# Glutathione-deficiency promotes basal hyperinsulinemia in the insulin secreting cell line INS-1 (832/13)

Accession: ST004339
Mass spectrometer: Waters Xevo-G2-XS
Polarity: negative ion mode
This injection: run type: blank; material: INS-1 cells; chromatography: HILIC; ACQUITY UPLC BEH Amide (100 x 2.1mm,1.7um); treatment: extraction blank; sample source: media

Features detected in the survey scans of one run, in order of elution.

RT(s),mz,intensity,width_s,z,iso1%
6,227.201,4.2e3,3,1,19
6,269.246,6.4e3,4,-,-
6,234.920,9.8e3,7,-,-
6,309.171,3.7e3,6,-,-
6,242.104,3.5e3,6,-,-
6,257.241,3.2e3,3,-,-
7,221.028,6.3e3,3,-,-
7,258.958,4.8e3,3,-,-
7,238.951,3.6e3,13,-,-
7,254.908,1.9e4,6,-,-
8,282.251,7.4e3,21,-,-
8,267.063,3.9e3,2,-,-
8,198.993,3.5e3,19,-,-
9,234.923,1.0e4,17,-,-
9,381.112,3.7e3,3,-,-
10,227.201,4.3e3,8,1,16
10,593.157,3.3e3,3,1,44
12,221.028,6.6e3,3,-,-
12,501.135,5.4e3,4,1,38
13,305.082,8.6e3,3,1,24
14,267.063,4.4e3,4,-,-
14,197.991,4.3e3,4,-,-
15,234.920,9.6e3,3,-,-
17,269.249,6.0e3,8,-,-
18,254.905,2.0e4,14,1,14
18,258.958,5.2e3,5,-,-
18,238.948,3.3e3,5,-,-
18,242.101,3.3e3,5,-,-
20,268.061,3.2e3,5,-,-
20,227.198,4.1e3,4,-,-
21,913.101,3.7e3,2,-,-
21,227.201,4.0e3,5,-,-
21,498.928,1.3e4,2,-,-
21,385.139,4.8e3,2,-,-
21,358.163,4.6e3,2,-,-
21,433.139,3.5e4,2,1,22
21,98.948,2.1e4,2,-,-
21,100.945,5.8e3,2,-,-
22,417.145,1.4e4,3,-,-
22,283.111,1.2e4,2,1,23
22,449.134,8.4e3,3,1,30
22,315.009,5.9e3,2,-,-
22,415.186,4.4e3,1,-,-
22,414.099,4.1e3,2,-,-
22,597.290,3.9e3,2,-,-
22,355.193,3.2e3,2,-,-
22,489.274,3.7e4,2,1,28
22,441.203,2.0e4,1,1,26
22,341.179,9.1e3,1,-,-
22,567.331,7.0e3,2,1,31
22,757.393,6.8e3,2,1,47
22,285.116,6.4e3,1,-,-
22,590.290,4.6e3,2,-,-
22,428.205,4.3e3,2,-,-
22,419.130,3.5e3,2,-,-
22,361.144,2.2e4,2,1,23
22,317.140,1.3e4,2,-,-
22,478.199,9.1e3,2,1,31
22,217.016,9.1e3,1,-,-
22,278.941,8.1e3,5,-,-
22,155.142,3.3e3,2,-,-
23,203.001,2.2e4,2,-,-
23,375.122,8.4e3,2,1,29
23,168.988,8.3e3,2,-,-
23,221.156,6.3e3,3,-,-
23,479.199,3.2e3,3,-,-
23,324.973,3.5e4,2,1,5
23,369.326,3.3e4,1,-,-
23,433.215,2.6e4,1,1,27
23,224.055,1.9e4,2,-,-
23,230.985,1.7e4,1,-,-
23,412.967,1.1e4,1,-,-
23,386.196,9.4e3,1,-,-
23,493.368,5.1e3,3,1,33
23,377.070,2.8e4,2,-,-
23,331.029,2.4e4,2,1,16
23,349.240,1.7e4,1,-,-
23,451.324,1.5e4,3,1,31
23,437.308,1.3e4,2,1,29
23,238.072,1.2e4,2,-,-
23,201.021,1.0e4,1,-,-
23,477.289,8.1e3,2,-,-
23,479.354,7.7e3,2,1,34
23,335.223,4.5e3,2,-,-
23,391.154,3.6e3,2,-,-
23,184.006,3.5e3,2,-,-
24,409.275,4.3e4,2,1,20
24,351.220,2.5e4,1,1,16
24,293.492,2.3e4,1,-,-
24,534.262,1.2e4,2,1,32
24,276.031,1.1e4,2,-,-
24,79.956,6.0e3,2,-,-
24,296.178,4.9e3,1,-,-
24,506.201,3.9e3,2,-,-
24,661.439,4.2e4,1,1,39
24,322.210,1.3e4,3,-,-
24,271.984,1.2e4,1,-,-
24,397.001,9.0e3,1,-,-
24,404.217,8.7e3,2,1,34
24,378.157,7.8e3,1,-,-
24,462.207,5.0e3,2,-,-
24,374.144,4.5e3,2,-,-
24,497.942,4.1e3,2,-,-
24,350.124,3.1e4,1,-,-
24,96.958,2.6e4,2,-,-
24,382.242,2.4e4,2,1,29
24,553.285,2.1e4,1,-,-
24,346.112,1.8e4,1,-,-
24,581.315,8.4e3,2,-,-
24,312.916,4.6e3,2,-,-
24,394.153,3.4e3,1,-,-
24,613.321,3.3e3,3,-,-
25,554.248,4.0e4,1,-,-
25,761.419,3.7e4,1,1,42
25,683.281,1.6e4,1,1,40
25,573.209,9.3e3,1,-,-
25,192.065,6.0e3,3,-,-
25,224.853,5.7e3,2,-,-
25,846.399,3.8e3,1,-,-
25,201.847,3.3e3,3,-,-
25,473.890,2.8e4,1,-,-
25,478.725,1.7e4,2,-,-
25,541.268,1.7e4,2,1,32
25,441.218,1.7e4,1,1,27
25,439.271,1.4e4,2,1,27
25,531.241,6.0e3,1,-,-
25,643.235,5.7e3,2,-,-
25,439.276,1.5e4,3,1,26
25,411.242,1.4e4,1,-,-
25,307.158,1.0e4,1,-,-
25,253.084,7.6e3,2,-,-
25,513.275,6.4e3,2,-,-
25,138.019,4.5e3,2,-,-
26,156.011,2.4e4,2,-,-
26,419.066,1.9e4,2,-,-
26,182.009,1.4e4,2,-,-
26,242.012,5.2e3,2,-,-
26,126.904,3.6e4,2,-,-
26,195.069,2.7e4,2,-,-
26,270.026,2.6e4,1,1,10
26,424.177,1.2e4,2,-,-
26,254.908,9.6e3,2,-,-
26,229.017,8.4e3,3,-,-
26,263.129,7.5e3,2,-,-
26,237.090,7.4e3,3,-,-
26,497.315,5.8e3,2,-,-
26,835.475,5.6e3,2,-,-
26,243.042,3.3e3,2,-,-
26,341.536,2.6e4,1,-,-
26,181.053,1.2e4,2,-,-
26,483.298,1.2e4,2,-,-
26,462.227,1.1e4,2,-,-
26,481.299,8.7e3,4,-,-
26,625.428,7.7e3,1,-,-
26,286.134,4.2e3,3,-,-
26,420.153,3.9e3,4,-,-
27,701.393,2.7e4,2,1,37
27,597.394,1.3e4,2,-,-
27,213.962,1.2e4,2,-,-
27,410.160,1.2e4,2,-,-
27,431.227,1.2e4,2,1,32
27,359.143,8.7e3,3,-,-
27,1035.547,7.8e3,1,-,-
27,455.259,6.7e3,2,-,-
27,228.014,6.7e3,2,-,-
27,574.194,6.4e3,2,-,-
27,495.338,4.5e3,2,-,-
27,377.232,4.3e3,2,-,-
27,383.144,4.3e3,3,-,-
27,250.802,3.9e3,2,-,-
27,445.244,3.7e3,1,-,-
27,741.354,3.5e3,2,-,-
27,329.704,4.4e4,2,-,-
27,489.276,4.3e4,2,1,29
27,328.823,3.0e4,2,-,-
27,314.647,2.3e4,2,-,-
27,1007.519,1.3e4,2,1,58
27,1021.534,1.1e4,1,1,61
27,527.326,7.8e3,1,1,32
27,501.313,5.7e3,2,-,-
27,560.176,5.0e3,2,-,-
27,425.111,3.8e3,2,-,-
27,755.364,3.4e3,2,-,-
27,375.158,3.3e3,2,-,-
27,403.203,3.9e4,1,-,-
27,513.309,3.8e4,1,1,25
27,329.820,2.7e4,2,-,-
27,506.254,2.0e4,1,-,-
27,167.037,1.8e4,3,-,-
27,205.159,1.5e4,2,-,-
27,170.004,1.5e4,2,-,-
27,467.305,1.4e4,2,1,22
27,272.120,1.4e4,2,2,28
27,225.058,1.3e4,3,-,-
27,183.257,1.3e4,2,-,-
27,993.506,1.1e4,2,1,53
27,507.250,9.2e3,1,-,-
27,476.266,8.1e3,2,-,-
27,479.258,8.0e3,1,-,-
27,253.090,6.8e3,2,-,-
27,196.019,4.8e3,2,-,-
27,603.404,4.5e3,2,-,-
27,315.644,3.2e4,1,-,-
27,186.022,2.9e4,3,-,-
27,366.141,8.8e3,3,-,-
27,979.489,8.3e3,1,1,62
27,396.147,7.5e3,2,-,-
27,499.295,6.8e3,2,-,-
27,345.131,6.2e3,2,1,24
27,117.033,5.5e3,2,-,-
27,133.064,5.0e3,2,-,-
28,300.152,3.6e4,3,1,8
28,287.143,3.0e4,2,2,25
28,269.085,2.6e4,1,-,-
28,632.314,2.1e4,3,1,43
28,279.160,1.8e4,1,-,-
28,617.292,1.7e4,2,-,-
28,299.468,1.5e4,1,-,-
28,239.997,8.7e3,1,-,-
28,965.474,5.4e3,2,-,-
28,235.168,5.3e3,1,-,-
28,291.103,4.3e3,3,-,-
28,211.133,3.4e4,2,-,-
28,234.042,2.8e4,2,-,-
28,281.141,2.5e4,2,-,-
28,1197.765,1.6e4,2,1,83
28,263.163,1.1e4,2,-,-
28,568.199,7.9e3,1,-,-
28,571.349,4.7e3,2,-,-
28,353.181,3.7e4,2,1,19
28,255.068,2.6e4,2,-,-
28,1189.762,2.0e4,1,1,74
28,80.964,1.8e4,2,-,-
28,212.223,1.2e4,4,-,-
28,558.341,5.8e3,2,-,-
28,219.175,5.4e3,1,-,-
28,153.021,5.4e3,1,-,-
28,280.636,4.6e3,1,-,-
29,529.302,4.3e4,2,1,26
29,987.623,2.0e4,2,-,-
29,961.610,1.2e4,2,1,62
29,363.218,1.1e4,2,-,-
29,985.604,9.2e3,2,1,59
29,112.984,8.4e3,2,-,-
29,953.562,7.6e3,2,-,-
29,282.254,4.8e3,3,-,-
29,1133.693,4.7e3,1,1,82
29,411.256,4.7e3,3,-,-
29,701.055,4.5e3,1,-,-
29,543.317,4.2e3,2,-,-
29,699.475,4.1e3,1,-,-
29,361.143,4.0e3,4,-,-
29,491.341,4.1e4,1,1,41
29,253.093,2.6e4,2,-,-
29,242.012,2.1e4,2,-,-
29,433.262,2.0e4,1,1,37
29,711.448,1.8e4,2,1,43
29,619.054,1.4e4,2,1,37
29,693.074,1.2e4,2,1,48
29,214.913,1.2e4,6,-,-
29,254.905,1.1e4,4,-,-
29,611.070,1.1e4,3,1,46
29,587.343,1.0e4,2,-,-
29,459.326,9.5e3,2,1,38
29,929.583,8.3e3,2,1,66
29,395.246,6.4e3,2,-,-
29,653.303,6.2e3,1,-,-
29,642.319,4.9e3,1,-,-
29,141.016,3.2e3,3,-,-
29,94.980,4.2e4,4,-,-
29,274.126,3.2e4,2,-,-
29,236.095,3.2e4,1,-,-
29,548.063,2.9e4,1,-,-
29,529.307,2.6e4,2,1,43
29,449.293,1.8e4,2,1,30
29,469.038,1.4e4,2,-,-
29,601.361,1.3e4,2,-,-
29,859.539,1.3e4,2,1,57
29,373.143,1.2e4,1,-,-
29,709.433,1.2e4,3,1,41
29,560.310,1.2e4,2,-,-
29,545.040,1.1e4,3,-,-
29,569.244,1.1e4,2,-,-
29,521.269,6.4e3,3,-,-
29,649.211,4.1e3,2,-,-
29,547.262,3.8e3,4,-,-
30,172.957,2.7e4,5,-,-
30,228.983,2.6e4,2,-,-
30,463.037,2.4e4,3,-,-
30,537.051,2.1e4,3,1,32
30,76.969,1.6e4,5,-,-
30,410.138,1.4e4,2,-,-
30,119.015,1.3e4,3,-,-
30,456.140,1.2e4,2,-,-
30,477.307,1.1e4,2,-,-
30,254.908,1.1e4,3,-,-
30,441.040,1.0e4,1,-,-
30,287.007,6.8e3,2,-,-
30,248.079,5.7e3,5,-,-
30,605.377,5.6e3,3,-,-
30,367.159,5.2e3,2,-,-
30,465.035,4.1e3,2,-,-
30,489.276,3.0e4,2,-,-
30,396.219,2.6e4,2,-,-
30,573.332,2.5e4,2,1,27
30,475.263,1.8e4,2,-,-
30,447.065,1.7e4,2,1,44
30,455.048,1.6e4,4,-,-
30,166.039,1.3e4,2,-,-
30,628.323,1.3e4,4,1,50
30,537.279,1.0e4,2,1,46
30,208.976,7.9e3,2,-,-
30,197.154,7.4e3,3,-,-
30,507.287,6.5e3,4,-,-
30,582.263,6.0e3,1,-,-
30,494.232,4.9e3,3,-,-
30,168.030,4.7e3,2,-,-
30,875.530,4.7e3,2,-,-
30,567.289,4.5e3,2,-,-
30,278.941,4.4e3,6,-,-
30,554.309,4.1e3,1,-,-
30,114.934,4.1e3,17,-,-
30,307.156,3.7e4,2,-,-
30,367.021,3.0e4,1,-,-
30,205.159,1.9e4,1,-,-
30,285.023,1.9e4,2,-,-
30,357.013,1.6e4,3,1,33
30,691.396,1.3e4,2,-,-
30,701.430,8.8e3,1,-,-
30,873.515,8.0e3,1,1,63
30,444.201,7.1e3,2,-,-
30,660.317,7.0e3,4,-,-
30,220.146,6.9e3,4,-,-
30,478.202,5.7e3,2,-,-
30,450.134,4.9e3,2,-,-
30,492.219,4.7e3,2,-,-
30,614.311,4.6e3,3,-,-
30,661.310,4.4e3,2,-,-
30,433.013,4.1e3,1,-,-
30,445.208,3.6e3,4,-,-
31,152.983,3.3e4,3,-,-
31,727.442,2.6e4,2,1,42
31,211.004,1.5e4,1,-,-
31,282.994,1.4e4,2,-,-
31,596.328,1.4e4,2,-,-
31,392.041,1.3e4,1,-,-
31,91.020,1.2e4,2,-,-
31,725.425,1.1e4,2,-,-
31,306.170,8.9e3,2,-,-
31,254.081,4.3e3,3,-,-
31,156.944,3.4e3,4,-,-
31,391.240,3.0e4,4,-,-
31,164.034,2.4e4,2,-,-
31,386.139,2.2e4,3,1,33
31,361.177,2.1e4,3,-,-
31,617.358,1.8e4,2,-,-
31,612.327,1.4e4,3,1,53
31,580.338,1.2e4,2,-,-
31,370.144,1.0e4,3,-,-
31,644.320,9.7e3,3,-,-
31,293.050,4.0e4,2,-,-
31,150.009,3.5e4,2,-,-
31,191.106,1.9e4,2,-,-
31,259.109,1.5e4,3,-,-
31,268.098,1.2e4,2,-,-
31,181.990,1.1e4,2,-,-
31,530.251,1.1e4,3,-,-
31,139.006,6.9e3,2,-,-
31,535.547,5.4e3,2,-,-
32,363.160,3.1e4,2,1,33
32,405.154,2.8e4,3,-,-
32,270.077,1.8e4,3,-,-
32,333.149,1.8e4,3,1,34
32,451.448,1.4e4,2,-,-
32,400.126,8.2e3,3,-,-
32,219.081,7.1e3,3,-,-
32,418.131,6.1e3,7,-,-
32,514.253,6.0e3,2,-,-
32,384.124,4.6e3,4,-,-
32,518.249,3.4e3,3,-,-
33,367.357,2.9e4,3,-,-
33,357.152,2.4e4,3,-,-
33,409.405,2.4e4,2,-,-
33,406.165,2.4e4,3,-,-
33,561.486,2.3e4,1,1,39
33,490.255,1.8e4,3,-,-
33,729.537,1.4e4,1,-,-
33,379.283,8.6e3,2,-,-
33,108.021,7.7e3,2,-,-
33,181.024,7.3e3,7,-,-
33,496.249,7.1e3,4,-,-
33,350.307,6.2e3,1,-,-
33,523.291,5.8e3,4,-,-
33,405.259,5.7e3,1,-,-
33,425.254,4.6e3,5,-,-
33,759.411,4.1e3,2,-,-
33,685.345,3.7e3,3,-,-
33,695.554,3.6e3,3,-,-
33,323.219,2.4e4,4,1,22
33,206.028,1.9e4,1,-,-
